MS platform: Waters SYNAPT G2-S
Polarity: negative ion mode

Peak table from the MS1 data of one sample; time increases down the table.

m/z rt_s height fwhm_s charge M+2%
263.128 322 5.4e2 8 - -
142.123 322 3.7e2 4 - -
267.123 322 3.4e2 10 - -
351.013 322 2.9e2 5 - -
511.053 322 1.7e2 12 - -
254.100 323 1.1e3 4 - -
316.072 323 9.1e2 4 - -
370.984 323 3.6e2 18 - -
385.182 323 3.3e2 10 - -
432.222 323 3.0e2 6 - -
145.930 323 2.8e2 19 - -
241.050 323 2.1e2 26 - -
271.116 324 6.9e2 5 - -
243.160 324 3.1e2 8 - -
455.094 324 2.8e2 5 - -
293.138 324 1.9e2 5 - -
433.113 325 2.7e3 6 1 -
299.055 325 1.5e3 7 1 -
350.999 325 1.1e3 18 - -
463.255 325 3.5e2 3 - -
171.102 325 3.2e2 11 - -
343.914 325 3.1e2 29 - -
360.188 325 1.9e2 5 - -
261.096 325 1.6e2 7 - -
297.040 326 6.1e2 6 - -
191.143 326 5.8e2 5 - -
240.123 326 3.2e2 5 - -
523.101 326 1.9e2 33 - -
381.012 326 1.7e2 13 - -
357.118 326 1.6e2 7 - -
201.113 327 2.1e3 5 - -
473.072 327 1.6e3 6 1 11
283.050 327 1.6e3 5 - -
443.164 327 9.9e2 5 - -
289.067 327 5.5e2 5 - -
547.013 327 2.4e2 11 - -
386.998 327 2.2e2 19 - -
433.209 327 1.9e2 16 - -
237.053 328 9.7e2 4 - -
137.096 328 5.2e2 5 - -
495.058 328 3.3e2 3 - -
280.119 328 3.2e2 6 - -
351.036 328 2.6e2 5 - -
344.020 328 2.5e2 6 - -
111.008 328 2.4e2 14 - -
376.144 328 2.2e2 15 - -
225.148 328 1.9e2 6 - -
187.007 328 1.9e2 8 - -
431.191 328 1.6e2 5 - -
451.164 328 1.6e2 7 - -
439.160 329 2.2e3 7 1 -
473.146 329 1.8e3 7 1 -
369.118 329 7.0e2 4 - -
509.039 329 6.6e2 20 - -
211.097 329 4.4e2 6 - -
285.170 329 3.1e2 10 - -
352.177 329 1.8e2 9 - -
175.024 330 1.5e3 6 - -
113.024 330 1.1e3 6 - -
439.068 330 1.0e3 6 - -
527.082 330 7.6e2 5 - -
269.140 330 5.4e2 10 - -
478.116 330 4.6e2 6 - -
456.157 330 4.5e2 13 - -
351.052 330 3.1e2 7 - -
280.972 330 2.8e2 29 - -
404.177 330 2.2e2 15 - -
429.178 330 2.2e2 10 - -
410.127 331 3.0e3 8 1 -
272.150 331 5.1e2 11 - -
415.194 331 3.1e2 7 - -
199.133 332 4.5e2 6 - -
475.124 332 4.0e2 6 - -
265.106 332 3.7e2 12 - -
273.170 332 2.7e2 7 - -
219.102 332 2.1e2 14 - -
637.146 332 2.0e2 13 - -
243.123 334 1.6e3 6 1 -
214.144 334 8.3e2 4 - -
241.143 334 3.2e2 8 - -
403.196 334 3.2e2 6 - -
268.153 334 2.9e2 5 - -
510.041 334 2.4e2 11 - -
283.987 334 1.9e2 16 - -
116.034 335 1.8e3 4 - -
270.133 335 8.6e2 4 - -
459.233 335 8.5e2 5 - -
310.127 335 7.6e2 4 - -
479.115 335 5.0e2 5 - -
259.099 335 2.7e2 4 - -
405.175 335 2.6e2 11 - -
301.070 336 1.7e3 4 1 -
379.013 336 6.2e2 17 - -
453.173 336 6.0e2 4 - -
371.206 336 5.7e2 7 - -
187.097 336 3.6e2 11 - -
537.124 336 2.3e2 4 - -
397.147 337 2.2e3 5 - -
196.097 337 1.4e3 4 - -
293.060 337 6.0e2 7 - -
413.180 337 5.6e2 5 - -
345.155 337 2.9e2 5 - -
447.131 337 2.7e2 5 - -
290.107 337 2.6e2 12 - -
598.123 337 2.3e2 9 - -
263.115 337 2.2e2 16 - -
116.928 337 2.1e2 32 - -
124.006 337 1.7e2 26 - -
260.095 338 2.1e3 22 1 -
459.091 338 7.9e2 4 - -
337.017 338 3.4e2 4 - -
373.149 338 2.3e2 4 - -
346.132 338 2.2e2 22 - -
429.172 338 1.7e2 8 - -
245.138 339 1.8e3 5 1 -
343.117 339 1.4e3 4 - -
511.085 339 8.9e2 5 - -
166.086 339 8.4e2 4 - -
404.172 339 8.2e2 4 - -
415.188 339 6.5e2 12 - -
355.117 339 6.0e2 4 - -
254.139 339 5.6e2 3 - -
299.184 339 2.4e2 12 - -
349.186 340 1.6e3 5 - -
267.066 340 1.4e3 5 - -
175.024 340 1.2e3 7 - -
266.100 340 1.2e3 8 - -
431.227 340 6.9e2 5 - -
857.177 340 6.6e2 11 1 -
212.002 340 6.6e2 40 - -
419.217 340 6.3e2 6 - -
252.042 340 6.0e2 5 - -
299.187 340 3.8e2 11 - -
256.071 340 3.3e2 7 - -
417.174 340 1.8e2 10 - -
373.129 341 2.3e3 6 - -
445.243 341 9.2e2 6 - -
283.050 341 6.8e2 5 - -
234.973 341 5.4e2 32 - -
695.177 341 4.5e2 21 - -
436.160 341 2.8e2 7 - -
797.154 341 2.5e2 15 - -
297.169 341 2.5e2 11 - -
285.133 342 2.1e3 7 - -
273.076 342 1.8e3 5 - -
262.111 342 1.3e3 13 - -
241.144 342 7.4e2 7 - -
401.145 342 6.3e2 7 - -
509.033 342 3.9e2 16 - -
329.027 342 3.1e2 15 - -
251.129 342 3.0e2 10 - -
360.110 342 2.9e2 14 - -
416.190 342 2.7e2 9 - -
475.088 342 2.3e2 11 - -
446.055 342 2.1e2 30 - -
555.045 342 1.9e2 9 - -
471.089 343 2.7e3 6 - -
384.173 343 7.5e2 10 - -
395.170 343 7.2e2 7 - -
260.989 343 7.1e2 15 - -
255.054 343 7.1e2 4 - -
385.150 343 6.6e2 5 - -
328.071 343 5.9e2 10 - -
273.985 343 3.2e2 12 - -
579.123 343 2.7e2 11 - -
425.181 343 2.5e2 15 - -
109.029 344 2.6e3 25 - -
463.123 344 2.4e3 4 - -
371.133 344 1.1e3 3 - -
577.119 344 8.8e2 15 - -
197.117 344 8.0e2 6 - -
552.267 344 7.7e2 3 - -
409.177 344 5.7e2 5 - -
389.180 344 4.9e2 7 - -
113.025 344 4.1e2 10 - -
393.073 344 4.0e2 16 - -
479.109 344 3.2e2 16 - -
322.072 344 2.9e2 7 - -
315.100 344 2.6e2 8 - -
638.137 344 2.1e2 15 - -
371.170 344 2.0e2 13 - -
135.008 346 1.7e3 24 - -
443.192 346 1.2e3 4 - -
473.108 346 1.1e3 5 - -
222.076 346 6.7e2 4 - -
193.034 346 3.3e2 7 - -
248.989 346 3.1e2 25 - -
849.153 346 1.9e2 8 - -
363.165 347 1.7e3 4 - -
429.212 347 1.6e3 7 1 -
359.171 347 1.5e3 3 - -
287.185 347 1.0e3 4 - -
459.224 347 8.2e2 11 - -
373.149 347 7.4e2 4 - -
827.174 347 5.1e2 14 1 -
225.149 347 2.0e2 12 - -
411.977 347 1.8e2 22 - -
271.154 348 1.3e3 9 - -
400.995 348 6.8e2 10 - -
462.964 348 6.6e2 5 1 -
827.163 348 6.3e2 17 1 -
215.001 348 5.7e2 18 - -
301.148 348 5.1e2 4 - -
208.052 348 4.7e2 13 - -
266.138 348 4.5e2 8 - -
704.979 348 4.3e2 9 - -
421.111 348 3.7e2 9 - -
608.133 348 3.1e2 7 - -
333.756 348 2.8e2 4 - -
383.009 348 2.6e2 5 - -
295.129 348 2.5e2 7 - -
391.197 349 2.2e3 4 1 -
689.003 349 2.1e3 8 1 19
223.039 349 1.3e3 11 - -
195.045 349 9.9e2 10 - -
429.176 349 8.3e2 7 - -
209.059 349 8.3e2 10 - -
345.154 349 5.1e2 11 - -
333.594 349 3.6e2 7 - -
333.716 349 3.1e2 11 - -
712.081 349 3.0e2 9 - -
461.238 349 2.8e2 16 - -
333.678 349 2.4e2 7 - -
557.132 350 1.5e3 25 - -
432.224 350 1.4e3 6 1 -
381.100 350 1.2e3 8 1 -
179.107 350 1.1e3 6 - -
196.051 350 5.2e2 13 - -
654.299 350 5.2e2 19 - -
333.624 350 2.9e2 10 - -
691.120 350 2.8e2 9 - -
349.086 350 2.7e2 5 - -
578.127 350 2.6e2 8 - -
385.179 350 1.9e2 8 - -
269.175 351 2.1e3 7 1 -
441.179 351 1.9e3 5 - -
239.068 351 1.7e3 5 - -
157.123 351 1.3e3 5 - -
287.149 351 1.2e3 6 - -
225.054 351 8.7e2 13 - -
557.108 351 8.4e2 4 - -
573.076 351 8.0e2 4 - -
183.102 351 7.6e2 9 - -
579.094 351 5.9e2 7 - -
291.144 351 5.0e2 5 - -
265.143 351 4.4e2 8 - -
485.076 351 4.3e2 6 - -
266.100 351 4.0e2 3 - -
376.142 351 3.1e2 15 - -
457.152 351 2.7e2 9 - -
565.026 351 1.7e2 21 - -
1037.381 352 1.4e3 5 1 -
224.047 352 1.3e3 11 - -
318.137 352 6.1e2 6 - -
197.060 352 4.3e2 13 - -
367.012 352 4.0e2 16 - -
333.727 352 3.0e2 11 - -
253.143 352 2.9e2 20 - -
167.049 352 2.6e2 11 - -
559.125 352 2.3e2 9 - -
351.017 353 2.7e3 12 1 7
358.132 353 1.3e3 8 1 -
725.348 353 9.7e2 6 - -
403.197 353 8.8e2 6 - -
525.154 353 6.6e2 6 - -
251.094 353 5.6e2 13 - -
333.155 353 5.1e2 11 - -
203.082 353 4.7e2 18 - -
227.128 353 4.1e2 11 - -
637.139 353 3.3e2 10 - -
162.023 353 2.9e2 13 - -
155.023 353 2.9e2 18 - -
342.135 353 2.2e2 8 - -
283.060 354 2.8e3 12 1 -
353.103 354 1.6e3 3 - -
284.150 354 1.4e3 5 - -
445.243 354 1.4e3 6 - -
407.172 354 1.2e3 8 - -
543.044 354 9.9e2 24 1 -
389.180 354 8.6e2 7 - -
343.213 354 7.5e2 4 - -
174.955 354 6.6e2 5 - -
287.105 354 6.2e2 11 - -
639.151 354 3.9e2 6 - -
579.115 354 3.9e2 9 - -
240.042 354 3.4e2 9 - -
357.156 354 3.2e2 14 - -
110.032 354 3.1e2 27 - -
271.060 354 2.7e2 12 - -
320.150 355 2.5e3 4 - -
269.045 355 1.7e3 8 - -
373.186 355 8.1e2 4 - -
291.088 355 6.5e2 10 - -
397.147 355 4.1e2 10 - -
282.143 355 3.0e2 8 - -
284.037 355 1.9e2 9 - -
657.215 356 1.7e3 4 - -
1103.527 356 6.5e2 4 - -
362.167 356 4.2e2 14 - -
218.979 356 2.9e2 16 - -
388.176 356 2.8e2 9 - -
285.037 356 2.6e2 7 - -
135.044 356 2.4e2 15 - -
339.075 356 1.9e2 6 - -
169.065 356 1.9e2 12 - -
905.188 358 2.7e3 4 - -
797.143 358 1.4e3 6 1 -
794.268 358 1.2e3 4 - -
268.037 358 1.2e3 10 - -
558.136 358 6.4e2 13 - -
677.304 358 5.5e2 8 - -
240.124 358 5.2e2 5 - -
245.011 358 5.1e2 16 - -
284.061 358 4.0e2 8 - -
163.039 358 3.2e2 6 - -
336.149 358 2.7e2 7 - -
431.192 359 2.7e3 4 - -
211.043 359 2.4e3 9 1 -
487.088 359 2.3e3 4 - -
471.069 359 2.0e3 5 - -
517.065 359 1.6e3 5 - -
155.107 359 1.2e3 4 - -
267.123 359 1.0e3 6 - -
403.161 359 7.4e2 7 - -
371.113 359 7.3e2 5 - -
627.137 359 6.4e2 8 - -
362.163 359 5.8e2 11 - -
232.994 359 4.2e2 7 - -
429.171 359 4.0e2 8 - -
337.037 359 4.0e2 14 - -
493.049 359 3.1e2 7 - -
191.019 359 3.1e2 8 - -
147.045 359 2.4e2 12 - -
525.033 360 1.7e3 7 1 -
313.164 360 5.8e2 5 - -
244.997 360 5.0e2 11 - -
303.144 360 4.7e2 4 - -
332.155 360 4.2e2 6 - -
404.174 361 1.4e3 11 - -
268.155 361 1.3e3 9 - -
413.180 361 1.1e3 4 - -
284.150 361 9.9e2 4 - -
529.065 361 9.3e2 13 - -
269.139 361 7.5e2 4 - -
285.170 361 6.9e2 4 - -
455.191 361 6.6e2 4 - -
425.182 361 4.1e2 11 - -
292.122 361 3.4e2 5 - -
297.168 361 3.3e2 7 - -
281.139 362 1.9e3 7 - -
200.129 362 1.2e3 5 - -
164.071 362 8.1e2 16 - -
375.202 362 7.8e2 5 - -
283.154 362 7.0e2 4 - -
417.211 362 6.6e2 7 - -
242.139 363 3.0e3 8 - -
457.205 363 1.6e3 5 - -
419.228 363 1.2e3 5 - -
385.186 363 1.1e3 4 - -
459.220 363 6.8e2 5 - -
387.165 364 2.2e3 6 - -
434.762 365 1.1e3 4 - -
684.836 365 1.1e3 6 - -
438.771 366 2.3e3 3 3 -
438.731 366 1.9e3 5 3 -
435.020 366 1.5e3 4 - -
435.105 366 1.5e3 5 - -
435.064 366 1.1e3 7 - -
438.619 366 1.1e3 6 - -
438.244 366 9.6e2 8 - -
438.564 366 9.5e2 7 - -
437.881 366 9.5e2 7 - -
437.662 366 9.3e2 8 - -
909.003 366 8.1e2 7 - -
439.056 366 8.1e2 7 - -
435.228 366 7.6e2 5 - -
909.560 366 7.3e2 8 - -
438.009 366 6.5e2 6 - -
684.971 366 6.4e2 6 - -
438.961 367 2.0e3 7 - -
690.051 367 1.7e3 5 - -
438.752 367 1.6e3 7 2 -
438.833 367 1.5e3 8 2 -
439.142 367 1.4e3 11 - -
690.151 367 1.4e3 4 - -
690.309 367 1.4e3 10 - -
437.900 367 1.3e3 4 2 -
437.863 367 1.3e3 7 2 -
434.904 367 1.3e3 4 - -
438.259 367 1.3e3 6 3 -
438.150 367 1.2e3 6 - -
437.772 367 1.2e3 8 - -
909.422 367 1.1e3 8 - -
688.752 367 1.1e3 4 - -
689.678 367 1.1e3 6 - -
690.120 367 1.1e3 7 3 -
437.825 367 1.0e3 9 3 -
438.093 367 9.8e2 8 - -
908.900 367 9.7e2 5 1 -
909.349 367 9.3e2 6 2 -
